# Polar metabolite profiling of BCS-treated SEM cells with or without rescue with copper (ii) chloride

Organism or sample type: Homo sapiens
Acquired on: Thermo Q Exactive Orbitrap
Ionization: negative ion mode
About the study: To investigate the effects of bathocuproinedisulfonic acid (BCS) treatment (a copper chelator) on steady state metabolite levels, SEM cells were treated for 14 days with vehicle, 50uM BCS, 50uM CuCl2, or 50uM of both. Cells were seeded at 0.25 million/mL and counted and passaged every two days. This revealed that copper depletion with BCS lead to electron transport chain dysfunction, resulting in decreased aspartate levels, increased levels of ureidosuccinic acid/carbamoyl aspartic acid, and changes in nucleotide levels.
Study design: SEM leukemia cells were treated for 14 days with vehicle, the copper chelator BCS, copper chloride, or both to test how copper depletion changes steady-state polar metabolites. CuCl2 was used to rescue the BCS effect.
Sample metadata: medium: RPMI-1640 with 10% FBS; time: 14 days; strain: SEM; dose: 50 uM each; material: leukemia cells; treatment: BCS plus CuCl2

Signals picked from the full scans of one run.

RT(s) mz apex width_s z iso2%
445 219.032 3.1e7 9 1 1
445 218.036 7.1e6 9 1 28
446 335.017 1.2e7 113 1 -
446 233.048 7.7e6 10 1 1
448 119.035 5.4e6 16 1 -
449 167.005 3.4e6 49 1 5
450 94.981 6.4e6 34 - -
450 124.988 3.0e6 13 1 -
452 127.004 1.8e7 16 1 1
452 170.994 1.4e7 16 1 1
452 75.009 7.6e6 24 - -
455 180.067 3.5e6 13 1 -
456 190.094 4.7e6 12 - -
461 91.022 2.3e6 13 - -
467 133.014 3.1e6 9 - -
473 91.022 2.3e6 12 - -
476 94.981 6.7e6 24 - -
477 273.062 2.2e6 15 - -
479 96.970 5.0e6 9 - -
482 335.043 4.8e7 7 1 -
482 334.047 1.2e7 7 - -
482 327.057 5.6e6 9 1 -
483 337.059 4.3e7 7 1 3
483 336.062 1.2e7 6 - -
483 164.028 6.3e6 9 - -
485 103.004 2.5e7 22 - -
486 163.025 1.2e8 22 - -
486 339.074 5.2e7 9 1 3
486 338.078 1.3e7 9 - -
486 329.073 7.3e6 9 1 -
488 165.040 5.0e8 13 1 1
488 96.970 7.9e6 6 - -
488 331.089 4.4e6 9 1 4
488 351.055 2.1e6 9 - -
489 98.967 3.2e6 13 - -
489 147.030 2.7e6 18 - -
491 135.030 4.7e8 12 1 1
491 309.064 8.2e7 12 1 2
491 75.009 8.1e6 40 - -
491 271.067 4.4e6 8 1 -
491 165.046 2.8e6 12 - -
491 117.019 2.1e6 9 - -
492 308.067 2.2e7 12 - -
492 245.043 4.5e6 10 1 -
494 279.053 1.6e8 7 1 2
494 278.057 4.1e7 7 - -
495 307.048 3.0e7 19 1 -
495 306.052 7.4e6 13 - -
495 98.967 4.6e6 10 - -
497 197.987 1.4e7 12 1 6
497 320.998 9.8e6 7 1 7
497 101.024 5.1e6 4 1 -
497 316.991 2.0e6 6 1 4
498 269.014 3.1e6 6 1 -
498 235.046 2.0e6 9 - -
498 96.970 1.1e7 10 - -
498 133.014 7.3e6 10 1 -
498 293.052 4.4e6 8 1 7
498 239.004 4.1e6 5 - -
498 217.048 2.8e6 7 - -
498 279.071 2.3e6 13 1 -
500 129.019 3.6e7 7 1 -
500 191.020 2.6e7 9 1 1
500 145.014 3.8e6 7 1 -
500 85.029 2.5e6 7 - -
500 219.051 2.2e6 13 1 -
501 335.043 2.0e7 7 1 2
501 365.054 5.4e6 7 1 3
501 334.047 4.7e6 7 - -
501 383.047 3.3e6 6 1 4
501 363.038 8.8e6 6 1 2
501 391.033 2.4e6 6 1 -
504 161.009 2.4e6 24 1 -
504 115.004 2.3e6 22 - -
511 231.051 2.4e6 8 1 -
512 87.009 2.0e6 18 - -
515 94.981 7.8e6 18 - -
515 337.059 3.6e6 7 - -
516 309.064 4.0e6 7 1 2
516 75.009 6.7e6 11 - -
518 167.045 3.7e6 4 - -
519 369.085 3.2e6 10 1 4
519 195.051 1.2e7 12 1 1
522 165.040 6.6e8 12 1 1
522 339.074 2.0e8 12 1 3
522 338.078 4.9e7 12 - -
522 331.089 9.2e6 10 1 4
522 75.009 7.8e6 6 - -
522 353.071 5.3e6 13 1 2
524 373.045 2.8e6 10 1 -
524 91.022 2.4e6 19 - -
527 130.051 5.3e6 13 1 -
531 168.012 3.5e6 45 - -
531 318.096 2.5e6 10 1 1
531 245.030 2.4e6 18 1 2
532 171.006 4.0e6 10 1 -
534 307.048 4.7e6 18 1 -
535 259.046 7.5e6 10 1 2
541 124.007 2.5e7 13 1 4
541 91.022 2.3e6 39 - -
541 133.014 2.0e6 37 - -
544 75.009 6.8e6 13 - -
547 163.025 7.5e6 12 1 20
549 145.062 3.8e7 10 1 1
549 127.051 2.7e6 10 1 -
550 331.072 4.0e6 61 1 -
553 662.104 3.3e6 10 1 -
553 323.062 4.6e6 13 1 3
559 131.046 9.9e6 12 1 -
564 161.046 2.5e6 10 1 -
567 188.057 4.1e6 10 1 -
571 182.010 5.7e6 9 1 -
571 229.977 4.4e6 9 1 4
573 315.082 4.6e6 9 1 2
574 102.056 2.9e6 12 - -
576 146.046 2.3e8 10 1 1
576 128.035 3.0e7 12 1 1
576 152.060 4.3e6 10 - -
577 214.049 5.4e6 9 1 -
579 329.112 2.0e6 7 1 3
580 160.025 3.0e6 34 1 -
581 247.046 2.3e6 12 1 -
583 91.022 2.2e6 6 - -
585 174.041 2.9e7 10 1 1
585 182.059 1.5e7 13 1 1
585 96.970 1.3e7 13 - -
585 244.059 1.2e7 13 1 -
587 132.030 5.3e6 10 1 -
587 137.041 3.5e6 10 - -
595 277.944 4.7e6 10 1 10
596 503.055 6.8e7 11 1 10
596 153.997 3.3e7 13 1 5
596 304.061 2.8e7 10 1 4
596 197.987 1.8e7 15 1 5
596 75.009 7.9e6 16 - -
596 307.065 2.2e6 10 - -
598 171.007 9.2e6 10 1 -
598 506.058 6.7e6 11 1 -
598 91.022 2.2e6 4 - -
599 87.009 7.0e6 10 - -
605 401.058 1.1e7 19 - -
605 94.981 9.3e6 92 - -
605 391.033 5.3e6 22 1 4
605 410.047 2.3e6 19 1 -
607 191.020 4.5e7 21 1 5
607 209.030 1.6e7 19 1 1
607 87.009 9.9e6 7 1 -
607 383.047 6.8e6 20 1 4
607 111.009 4.5e6 15 1 3
607 408.047 4.2e6 18 - -
608 419.068 7.6e6 17 1 4
608 147.030 4.4e7 19 1 1
608 129.019 2.9e7 21 1 -
608 85.029 2.3e6 21 1 -
611 409.044 1.6e7 19 - -
611 427.054 1.3e7 18 1 4
611 117.019 4.1e6 12 1 -
611 426.057 3.5e6 18 - -
611 365.054 2.1e6 10 1 4
612 426.022 3.6e6 13 - -
615 606.075 1.4e7 10 1 5
616 91.022 2.4e6 39 - -
622 94.981 8.3e6 11 - -
623 245.971 1.9e7 12 1 5
625 145.014 1.6e7 12 1 1
625 75.009 6.3e6 8 - -
625 101.024 5.4e6 12 1 -
629 75.009 6.2e6 24 - -
635 103.004 2.1e6 11 1 -
638 333.060 2.7e6 9 1 -
640 105.019 8.2e6 11 1 -
640 91.022 2.5e6 9 - -
641 365.054 4.2e6 7 1 -
641 179.056 3.6e7 12 1 1
641 161.046 2.2e6 12 1 -
643 94.981 8.5e6 33 - -
643 321.064 5.5e6 6 1 -
644 319.012 2.9e6 9 1 -
644 115.004 7.9e6 12 1 -
644 163.025 3.3e6 17 1 -
646 133.014 1.1e8 12 1 1
647 275.022 6.7e6 8 1 2
650 91.022 2.5e6 14 - -
655 247.046 3.6e6 8 1 -
655 229.035 2.9e6 9 1 2
656 217.035 2.1e6 12 1 -
659 393.012 2.6e6 14 1 4
659 75.009 6.0e6 9 - -
661 136.033 3.4e6 8 - -
662 207.015 1.9e7 15 1 2
664 135.030 7.4e7 16 - -
664 423.023 4.6e7 9 1 4
664 422.027 1.1e7 9 - -
667 75.009 5.9e6 12 - -
667 261.949 2.2e6 14 1 -
668 565.049 8.5e6 10 1 -
669 505.988 2.6e7 12 1 3
670 527.958 1.1e7 12 1 15
670 263.475 6.4e6 12 2 -
670 426.022 2.4e6 12 1 3
679 175.036 2.1e6 11 1 -
679 132.030 2.0e6 11 1 -
688 94.981 7.0e6 9 - -
689 118.999 1.2e7 12 1 1
689 75.009 5.2e6 15 - -
691 149.009 5.5e6 12 1 1
693 94.981 7.0e6 11 - -
694 245.030 4.3e6 13 1 2
697 75.009 5.1e6 31 - -
702 88.988 2.4e6 5 - -
708 288.950 8.1e6 16 - -
708 91.022 2.6e6 59 - -
708 287.953 2.0e6 16 - -
711 88.988 5.5e7 14 1 1
711 210.972 6.2e6 14 1 3
711 298.917 3.1e6 8 1 8
712 220.940 6.3e6 10 - -
720 88.988 1.4e7 6 - -
725 96.960 2.7e6 8 - -
730 482.961 8.0e6 12 1 3
731 504.930 2.7e6 12 1 16
734 191.020 4.8e7 18 1 1
734 111.009 2.8e6 20 1 -
735 173.009 3.0e6 12 1 -
740 91.022 2.3e6 15 1 -
746 197.987 3.1e7 18 1 4
749 481.977 2.7e6 13 1 4
760 75.009 4.1e6 9 - -
766 75.009 4.0e6 6 - -
773 75.009 4.1e6 6 - -
775 94.981 6.2e6 9 - -
781 75.009 4.0e6 12 - -
790 94.981 6.0e6 14 - -
790 75.009 3.7e6 5 - -
799 94.981 6.0e6 6 - -
802 75.009 3.6e6 6 - -
807 94.981 6.3e6 6 - -
812 75.009 3.7e6 11 - -
816 94.981 6.2e6 12 - -
835 320.063 3.4e7 9 1 2
836 302.052 1.5e7 9 1 2
836 240.052 2.7e6 10 1 2
836 94.981 6.3e6 12 - -
836 75.009 3.8e6 18 - -
848 91.022 2.5e6 168 - -
856 94.981 6.2e6 11 - -
859 194.906 2.8e6 88 - -
863 94.981 6.2e6 9 - -
869 94.981 6.3e6 9 - -
871 173.105 5.7e6 21 1 -
883 75.009 3.1e6 15 - -
885 94.981 6.2e6 11 - -
898 75.009 3.0e6 9 - -
903 94.981 6.1e6 12 - -
906 75.009 2.9e6 9 - -
914 94.981 6.0e6 5 - -
920 172.958 3.1e6 253 - -
923 94.981 5.9e6 6 - -
924 75.009 2.8e6 5 - -
927 94.981 5.9e6 5 - -
929 410.960 7.1e6 16 1 8
931 75.009 2.8e6 28 - -
935 94.981 5.9e6 9 - -
949 75.009 2.7e6 20 - -
950 94.981 6.0e6 15 - -
963 75.009 2.6e6 26 - -
966 94.981 5.6e6 5 - -
973 94.981 5.8e6 8 - -
984 94.981 5.5e6 11 - -
990 75.009 2.4e6 21 - -
1004 94.981 5.7e6 12 - -
1029 94.981 5.7e6 8 - -
1030 75.009 2.2e6 25 - -
1047 91.022 2.0e6 35 - -
1052 94.981 6.0e6 5 - -
1058 75.009 2.0e6 23 - -
1061 91.022 2.2e6 25 - -
1067 94.981 5.4e6 12 - -
1073 94.981 5.4e6 6 - -
1100 91.022 2.3e6 18 - -
1100 75.009 2.0e6 100 - -
1103 94.981 5.6e6 30 - -
1107 91.022 2.4e6 23 - -
1111 144.975 2.6e6 16 - -
1113 314.900 2.0e6 20 - -
1116 162.960 1.1e8 26 1 1
1116 228.932 1.0e8 25 1 -
1116 400.868 6.2e7 20 1 -
1116 334.896 5.9e7 22 1 2
1116 440.861 2.6e7 19 - -
1116 268.924 2.3e7 22 1 -
1116 100.985 1.9e7 32 - -
1116 367.882 1.8e7 18 1 -
1116 506.832 1.5e7 19 1 3
1116 312.914 1.4e7 22 - -
1116 612.800 1.4e7 19 1 3
1116 824.730 8.7e6 19 1 5
1116 546.824 7.5e6 20 1 -
1116 94.981 6.0e6 12 - -
1116 718.764 6.0e6 18 1 -
1116 930.694 4.0e6 20 1 -
1116 685.779 3.4e6 17 1 -
1116 632.796 2.7e6 19 1 -
1116 579.812 2.5e6 15 - -
1116 738.760 2.4e6 20 - -
1116 791.744 2.3e6 18 - -
1116 348.388 2.2e6 16 2 -
1117 294.904 4.6e7 22 1 2
1117 188.939 3.7e7 25 - -
1117 122.968 3.3e7 28 - -
1117 206.950 1.7e7 26 - -
1117 140.978 1.7e7 29 1 -
1117 559.816 3.6e6 18 - -
1117 665.781 3.2e6 19 - -
1119 347.886 2.0e7 19 - -
1119 204.971 2.4e6 25 - -
1119 771.749 2.3e6 19 1 -
1120 184.968 1.2e7 31 - -
1120 166.957 9.6e6 28 - -
1120 96.988 3.2e6 26 - -
1120 272.922 2.5e6 22 - -
1120 202.953 2.5e6 25 - -
1120 270.942 2.0e6 22 1 -
1132 94.981 5.5e6 14 - -
1133 91.022 3.0e6 61 - -
1142 204.913 3.3e6 14 1 6
1142 244.906 2.3e6 11 - -
1148 72.970 3.0e6 8 - -
1152 220.887 5.3e6 21 1 15
1152 276.854 2.1e6 22 - -
1153 72.970 3.9e6 5 - -
1153 154.916 2.2e6 9 - -
1156 116.960 1.5e7 29 1 8
1156 95.986 2.3e6 24 1 7
1158 236.861 1.1e7 19 1 22
1158 198.905 2.7e6 21 - -
1158 292.828 2.7e6 19 1 27
1158 154.916 2.4e6 15 - -
1159 160.949 5.3e6 29 - -
1161 72.970 3.7e6 17 - -
1165 94.981 4.9e6 9 - -
1171 94.981 5.2e6 17 - -
1188 94.981 5.0e6 6 - -
1193 94.981 4.7e6 5 - -
